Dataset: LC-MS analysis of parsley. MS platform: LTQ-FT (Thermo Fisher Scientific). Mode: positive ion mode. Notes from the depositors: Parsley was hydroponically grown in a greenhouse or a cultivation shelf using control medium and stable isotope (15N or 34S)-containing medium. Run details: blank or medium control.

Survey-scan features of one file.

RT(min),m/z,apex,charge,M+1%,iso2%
60.02,502.5986,6.9e3,-,-,-
60.02,394.9062,4.7e3,-,-,-
60.06,614.2717,8.5e3,-,-,-
60.06,552.8464,7.8e3,-,-,-
60.06,691.0538,7.3e3,-,-,-
60.10,198.1852,4.9e3,-,-,-
60.21,552.8707,9.9e3,-,-,-
60.21,691.0831,9.4e3,-,-,-
60.21,502.6131,6.2e3,-,-,-
60.25,614.2969,1.1e4,-,-,-
60.25,391.2839,6.0e3,-,-,-
60.25,198.1852,4.1e3,-,-,-
60.32,324.2068,1.2e4,1,27,-
60.36,789.8219,5.5e3,-,-,-
60.44,614.3175,1.0e4,-,-,-
60.44,691.1054,8.4e3,-,-,-
60.48,341.2504,4.3e3,-,-,-
60.48,199.0293,4.0e3,-,-,-
60.51,552.8866,9.5e3,-,-,-
60.51,502.6259,6.5e3,-,-,-
60.51,249.2060,4.5e3,-,-,-
60.55,198.1850,6.3e3,-,-,-
60.55,394.9254,4.1e3,-,-,-
60.59,614.3281,9.9e3,-,-,-
60.59,552.8966,8.1e3,-,-,-
60.59,691.1175,7.1e3,-,-,-
60.59,502.6347,4.9e3,-,-,-
60.66,614.3382,9.7e3,-,-,-
60.66,502.6420,5.8e3,-,-,-
60.70,394.9211,4.6e3,-,-,-
60.77,614.3057,1.1e4,-,-,-
60.81,1105.7331,4.2e3,-,-,-
60.96,614.2984,1.0e4,-,-,-
61.00,198.1844,4.1e3,-,-,-
61.15,391.2840,5.1e3,-,-,-
61.18,614.3219,1.1e4,-,-,-
61.18,691.1097,9.1e3,-,-,-
61.18,789.8379,5.0e3,-,-,-
61.18,1382.1689,4.8e3,-,-,-
61.22,552.8991,9.5e3,-,-,-
